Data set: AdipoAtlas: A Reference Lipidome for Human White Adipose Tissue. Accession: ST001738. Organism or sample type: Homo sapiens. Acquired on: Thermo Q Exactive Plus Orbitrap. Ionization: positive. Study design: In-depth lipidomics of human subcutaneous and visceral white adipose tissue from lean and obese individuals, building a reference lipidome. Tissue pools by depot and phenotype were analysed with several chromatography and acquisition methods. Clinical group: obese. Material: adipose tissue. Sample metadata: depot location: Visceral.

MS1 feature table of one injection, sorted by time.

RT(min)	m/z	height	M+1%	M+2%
0.25	170.027	1.0e6	-	-
0.25	160.023	1.0e6	-	-
0.25	123.117	6.4e5	-	-
0.28	126.023	1.2e6	-	-
0.32	225.043	3.7e6	-	-
0.32	100.076	1.3e6	-	-
0.32	170.027	1.1e6	-	-
0.32	299.062	9.5e5	-	-
0.32	160.023	9.4e5	-	-
0.37	214.084	1.0e6	-	-
0.38	224.063	3.5e6	-	-
0.38	225.060	2.5e6	-	-
0.38	100.076	1.3e6	-	-
0.38	101.097	1.1e6	-	-
0.38	160.023	8.7e5	-	-
0.38	101.024	8.6e5	-	-
0.38	119.086	8.3e5	-	-
0.38	149.023	5.7e5	-	-
0.38	115.076	5.2e5	-	-
0.43	126.023	1.1e6	-	-
0.44	225.043	3.0e6	-	-
0.44	214.070	1.2e6	-	-
0.46	170.027	8.2e5	-	-
0.47	101.097	8.3e5	-	-
0.47	119.086	6.7e5	-	-
0.47	101.024	6.4e5	-	-
0.49	216.096	1.5e6	-	-
0.49	214.095	1.5e6	-	-
0.50	103.956	5.0e6	-	-
0.50	118.086	2.8e6	-	-
0.50	105.954	2.2e6	-	-
0.50	121.966	1.6e6	-	-
0.50	141.959	1.4e6	-	-
0.50	215.089	1.2e6	-	-
0.50	170.092	8.5e5	-	-
0.50	251.187	5.8e6	-	-
0.50	159.113	5.7e6	-	-
0.50	222.196	5.5e6	-	-
0.50	195.186	5.2e6	-	-
0.50	261.171	5.2e6	-	-
0.50	126.092	5.1e6	-	-
0.50	221.176	4.9e6	-	-
0.50	265.202	4.9e6	-	-
0.50	252.207	4.8e6	-	-
0.50	277.202	4.7e6	-	-
0.50	115.087	4.7e6	-	-
0.50	280.202	4.6e6	-	-
0.50	156.175	4.6e6	-	-
0.50	129.139	4.6e6	-	-
0.50	233.176	4.5e6	-	-
0.50	264.207	4.4e6	-	-
0.50	275.187	4.3e6	-	-
0.50	291.218	4.3e6	-	-
0.50	210.197	4.3e6	-	-
0.50	199.181	4.3e6	-	-
0.50	100.113	4.2e6	-	-
0.50	198.124	4.1e6	-	-
0.50	151.098	4.1e6	-	-
0.50	293.197	4.1e6	-	-
0.50	237.196	3.9e6	-	-
0.50	225.171	3.9e6	-	-
0.50	234.196	3.9e6	-	-
0.50	158.118	3.8e6	-	-
0.50	214.180	3.7e6	-	-
0.50	239.212	3.7e6	-	-
0.50	197.140	3.7e6	-	-
0.50	289.202	3.6e6	-	-
0.50	279.218	3.6e6	-	-
0.50	305.197	3.6e6	-	-
0.50	288.182	3.6e6	-	-
0.50	170.190	3.6e6	-	-
0.50	302.197	3.5e6	-	-
0.50	227.175	3.5e6	-	-
0.50	163.098	3.5e6	-	-
0.50	140.107	3.4e6	-	-
0.50	241.191	3.4e6	-	-
0.50	303.218	3.4e6	-	-
0.50	131.118	3.4e6	-	-
0.50	236.212	3.3e6	-	-
0.50	144.102	3.3e6	-	-
0.50	132.102	3.3e6	-	-
0.50	278.223	3.3e6	-	-
0.50	319.213	3.3e6	-	-
0.50	218.140	3.3e6	-	-
0.50	333.228	3.3e6	-	-
0.50	304.213	3.3e6	-	-
0.50	262.166	3.2e6	-	-
0.50	290.197	3.2e6	-	-
0.50	235.192	3.2e6	-	-
0.50	186.185	3.1e6	-	-
0.50	101.071	3.0e6	-	-
0.50	274.166	2.9e6	-	-
0.50	183.186	2.9e6	-	-
0.50	318.229	2.9e6	-	-
0.50	282.218	2.9e6	-	-
0.50	291.181	2.9e6	-	-
0.50	213.196	2.9e6	-	-
0.50	246.171	2.9e6	-	-
0.50	293.233	2.9e6	-	-
0.50	305.234	2.9e6	-	-
0.50	140.082	2.9e6	-	-
0.50	183.124	2.8e6	-	-
0.50	184.108	2.8e6	-	-
0.50	280.238	2.8e6	-	-
0.50	295.213	2.8e6	-	-
0.50	143.154	2.8e6	-	-
0.50	316.213	2.7e6	-	-
0.50	273.171	2.7e6	-	-
0.50	317.234	2.7e6	-	-
0.50	321.229	2.7e6	-	-
0.50	181.145	2.7e6	-	-
0.50	232.156	2.7e6	-	-
0.50	138.128	2.6e6	-	-
0.50	261.207	2.6e6	-	-
0.50	249.207	2.5e6	-	-
0.50	142.098	2.5e6	-	-
0.50	177.139	2.5e6	-	-
0.50	275.223	2.5e6	-	-
0.50	248.212	2.5e6	-	-
0.50	206.140	2.5e6	-	-
0.50	292.238	2.4e6	-	-
0.50	264.182	2.4e6	-	-
0.50	278.198	2.4e6	-	-
0.50	204.124	2.4e6	-	-
0.50	296.233	2.4e6	-	-
0.50	319.249	2.4e6	-	-
0.50	258.171	2.3e6	-	-
0.50	214.155	2.3e6	-	-
0.50	223.217	2.3e6	-	-
0.50	195.160	2.3e6	-	-
0.50	274.202	2.3e6	-	-
0.50	287.187	2.3e6	-	-
0.50	212.164	2.3e6	-	-
0.50	253.166	2.3e6	-	-
0.50	303.182	2.3e6	-	-
0.50	248.151	2.2e6	-	-
0.50	228.196	2.2e6	-	-
0.50	250.166	2.2e6	-	-
0.50	197.201	2.2e6	-	-
0.50	335.244	2.2e6	-	-
0.50	306.218	2.2e6	-	-
0.50	196.170	2.1e6	-	-
0.50	308.233	2.1e6	-	-
0.50	263.223	2.1e6	-	-
0.50	334.224	2.1e6	-	-
0.50	229.191	2.1e6	-	-
0.50	184.206	2.1e6	-	-
0.50	314.197	2.1e6	-	-
0.50	260.187	2.0e6	-	-
0.50	226.216	2.0e6	-	-
0.50	330.229	2.0e6	-	-
0.50	260.151	2.0e6	-	-
0.50	306.192	2.0e6	-	-
0.50	307.249	1.9e6	-	-
0.50	328.213	1.9e6	-	-
0.50	130.086	1.9e6	-	-
0.50	230.140	1.9e6	-	-
0.50	157.170	1.8e6	-	-
0.50	292.213	1.8e6	-	-
0.50	191.154	1.8e6	-	-
0.50	272.187	1.8e6	-	-
0.50	216.124	1.8e6	-	-
0.50	237.233	1.8e6	-	-
0.50	234.135	1.8e6	-	-
0.50	347.244	1.7e6	-	-
0.50	273.207	1.7e6	-	-
0.50	134.071	1.7e6	-	-
0.50	221.201	1.6e6	-	-
0.50	190.109	1.6e6	-	-
0.50	262.228	1.6e6	-	-
0.50	231.124	1.6e6	-	-
0.50	318.193	1.6e6	-	-
0.50	122.097	1.5e6	-	-
0.50	153.113	1.5e6	-	-
0.50	211.163	1.5e6	-	-
0.50	192.124	1.5e6	-	-
0.50	317.197	1.5e6	-	-
0.50	331.249	1.5e6	-	-
0.50	246.135	1.5e6	-	-
0.50	229.145	1.4e6	-	-
0.50	306.229	1.4e6	-	-
0.50	194.154	1.3e6	-	-
0.52	182.985	7.7e5	-	-
0.54	214.084	6.5e5	-	-
0.55	214.084	7.3e5	-	-
0.55	216.096	5.0e5	-	-
0.56	215.089	7.2e5	-	-
0.57	214.095	6.6e5	-	-
0.58	214.085	6.2e5	-	-
0.59	210.058	1.3e6	-	-
0.62	167.013	1.0e6	7	-
0.63	228.069	4.9e5	-	-
0.75	118.065	2.1e6	-	-
0.76	214.084	6.1e5	-	-
0.78	146.980	4.3e6	-	-
0.78	288.922	5.9e5	-	-
0.78	220.935	5.5e5	-	-
0.78	177.055	4.8e5	-	-
0.81	118.065	2.0e6	-	-
0.83	125.986	1.5e6	-	-
0.84	214.085	5.8e5	-	-
0.84	214.084	5.8e5	-	-
0.92	300.202	1.9e6	-	-
0.95	672.911	1.6e6	45	-
0.95	694.422	1.4e6	104	-
0.95	452.780	7.5e5	-	-
0.95	352.898	3.7e6	-	-
0.95	483.635	2.0e6	76	-
0.95	365.106	1.5e6	-	-
0.95	512.986	1.4e6	88	-
0.95	498.645	1.4e6	72	-
0.95	503.294	1.2e6	49	-
0.95	569.333	9.5e5	80	-
0.95	408.252	9.1e5	-	-
0.95	437.255	8.9e5	49	-
0.95	221.170	8.7e5	-	-
0.95	514.638	7.2e5	-	-
0.95	185.065	6.3e5	-	-
0.95	657.385	5.6e5	-	-
0.95	206.894	5.5e5	-	-
0.95	526.323	5.3e5	-	-
0.95	830.392	5.1e5	-	-
0.96	562.344	5.0e6	48	-
0.96	584.357	4.6e6	59	-
0.96	218.920	4.3e6	-	-
0.96	155.054	4.2e6	-	-
0.96	628.383	4.1e6	66	-
0.96	540.331	4.1e6	59	-
0.96	518.317	3.9e6	51	-
0.96	420.885	3.5e6	-	-
0.96	650.396	3.3e6	67	-
0.96	496.304	3.1e6	46	-
0.96	132.077	2.6e6	-	-
0.96	236.072	2.4e6	-	-
0.96	488.873	2.4e6	-	-
0.96	474.291	2.2e6	-	-
0.96	189.073	1.9e6	-	-
0.96	468.960	1.8e6	75	-
0.96	430.265	1.7e6	-	-
0.96	243.942	1.6e6	-	-
0.96	454.284	1.4e6	62	-
0.96	368.720	1.4e6	-	-
0.96	284.910	1.4e6	-	-
0.96	630.861	1.3e6	60	-
0.96	422.882	1.2e6	-	-
0.96	608.847	1.2e6	56	-
0.96	164.128	1.1e6	-	-
0.96	132.102	1.1e6	-	-
0.96	547.320	1.1e6	62	-
0.96	542.808	1.0e6	62	-
0.96	355.722	1.0e6	-	-
0.96	443.774	1.0e6	-	-
0.96	542.337	1.0e6	77	-
0.96	520.795	9.6e5	47	-
0.96	652.874	8.8e5	64	-
0.96	499.962	8.7e5	-	-
0.96	144.102	8.4e5	-	-
0.96	613.359	8.3e5	64	-
0.96	557.012	7.5e5	-	-
0.96	470.611	7.4e5	67	-
0.96	692.834	7.1e5	-	-
0.96	215.100	6.3e5	-	-
0.96	379.917	5.9e5	-	-
0.96	410.856	5.8e5	-	-
0.96	286.907	5.7e5	-	-
0.96	622.365	5.4e5	-	-
0.96	342.869	5.1e5	-	-
0.96	738.449	5.0e5	75	-
0.97	606.370	4.4e6	64	-
0.97	399.246	3.9e6	37	-
0.97	566.889	3.6e6	11	-
0.97	672.409	2.6e6	-	-
0.97	634.876	2.1e6	39	-
0.97	452.278	1.8e6	-	-
0.97	346.223	1.7e6	21	-
0.97	317.143	1.6e6	-	-
0.97	361.169	1.5e6	-	-
0.97	556.860	1.5e6	-	-
0.97	527.661	1.4e6	67	-
0.97	401.262	1.4e6	-	-
0.97	564.821	1.4e6	44	-
0.97	354.895	1.3e6	-	-
0.97	302.196	1.3e6	-	-
0.97	702.864	1.3e6	-	-
0.97	154.098	1.2e6	-	-
0.97	107.967	1.2e6	-	-
0.97	624.847	1.1e6	-	-
0.97	525.307	1.1e6	53	-
0.97	333.207	1.1e6	33	-
0.97	716.435	1.0e6	74	-
0.97	521.257	9.8e5	-	-
0.97	770.851	9.1e5	-	-
0.97	736.433	8.9e5	37	-
0.97	485.287	8.8e5	66	-
0.97	405.196	8.5e5	-	-
0.97	357.698	8.3e5	-	-
0.97	379.711	7.8e5	-	-
0.97	171.169	7.6e5	-	-
0.97	490.870	7.5e5	-	-
0.97	485.359	7.4e5	-	-
0.97	184.108	7.3e5	-	-
0.97	407.189	7.2e5	-	-
0.97	439.609	6.6e5	70	-
0.97	432.743	5.9e5	-	-
0.97	359.713	5.6e5	-	-
0.97	558.857	5.5e5	-	-
0.97	838.838	5.3e5	-	-
0.97	415.241	5.1e5	-	-
0.97	423.737	5.1e5	-	-
0.97	461.745	5.0e5	-	-
0.98	136.048	4.4e6	-	-
0.98	159.028	4.3e6	9	-
0.98	377.233	4.1e6	39	-
0.98	246.206	3.7e6	16	-
0.98	421.259	3.3e6	14	-
0.98	498.310	2.0e6	-	-
0.98	335.223	1.9e6	38	-
0.98	140.105	1.9e6	-	-
0.98	402.233	1.8e6	-	-
0.98	465.286	1.6e6	-	-
0.98	319.136	1.6e6	-	-
0.98	586.834	1.3e6	55	-
0.98	214.141	1.1e6	-	-
0.98	459.268	1.0e6	36	-
0.98	273.117	1.0e6	-	-
0.98	363.163	9.6e5	-	-
0.98	386.239	8.6e5	-	-
0.98	534.313	7.2e5	-	-
0.98	140.068	7.2e5	-	-
0.98	476.769	7.1e5	-	-
0.98	578.339	6.5e5	-	-
0.98	171.063	6.1e5	-	-
0.98	291.070	6.1e5	-	-
0.98	674.887	5.9e5	-	-
0.98	455.936	5.4e5	-	-
0.98	591.848	5.4e5	-	-
0.98	447.904	5.3e5	-	-
0.99	104.107	5.2e6	-	-
0.99	305.157	4.0e6	15	-
0.99	560.328	3.7e6	27	-
0.99	604.354	3.6e6	35	-
0.99	275.110	3.0e6	-	-
0.99	204.123	2.9e6	13	-
0.99	349.183	2.2e6	-	-
0.99	443.273	2.1e6	-	-
0.99	393.209	1.4e6	-	-
0.99	270.155	1.4e6	-	-
0.99	477.231	1.1e6	-	-
0.99	242.926	1.0e6	-	-
0.99	326.709	1.0e6	39	-
0.99	351.237	1.0e6	-	-
0.99	474.793	1.0e6	-	-
0.99	437.236	9.5e5	-	-
0.99	481.263	9.1e5	-	-
0.99	390.733	9.0e5	-	-
0.99	134.118	8.9e5	-	-
0.99	297.154	8.8e5	-	-
0.99	194.118	8.7e5	-	-
0.99	565.283	8.6e5	-	-
0.99	401.724	8.3e5	-	-
0.99	487.299	8.2e5	77	-
0.99	498.782	8.1e5	51	-
0.99	207.088	8.0e5	-	-
0.99	181.010	7.9e5	-	-
0.99	154.985	7.8e5	-	-
0.99	389.178	7.5e5	-	-
0.99	673.366	7.1e5	88	-
0.99	323.181	6.6e5	-	-
0.99	569.315	6.4e5	-	-
0.99	557.346	5.8e5	-	-
0.99	187.058	5.5e5	-	-
0.99	154.059	5.4e5	-	-
0.99	138.091	5.4e5	-	-
0.99	486.255	5.4e5	-	-
0.99	451.215	5.0e5	-	-
1.00	520.333	5.0e6	23	-
1.00	283.175	4.8e6	11	-
1.00	564.359	4.2e6	25	-
1.00	516.302	3.5e6	22	-
1.00	355.220	3.1e6	-	-
1.00	231.084	3.1e6	-	-
1.00	648.380	2.8e6	38	-
1.00	608.385	2.8e6	32	-
1.00	472.276	2.8e6	25	-
1.00	272.186	2.6e6	16	-
1.00	358.207	2.4e6	23	-
1.00	136.062	2.4e6	-	-
1.00	235.238	2.3e6	-	-
1.00	692.406	1.6e6	43	-
1.00	446.260	1.5e6	-	-
1.00	652.412	1.4e6	31	-
1.00	219.124	1.4e6	-	-
1.00	253.128	1.4e6	-	-
1.00	245.100	1.4e6	-	-
1.00	346.707	1.2e6	-	-
1.00	490.286	1.1e6	-	-
1.00	212.149	1.1e6	-	-
1.00	166.086	1.0e6	-	-
1.00	599.390	9.1e5	-	-
1.00	177.077	8.8e5	-	-
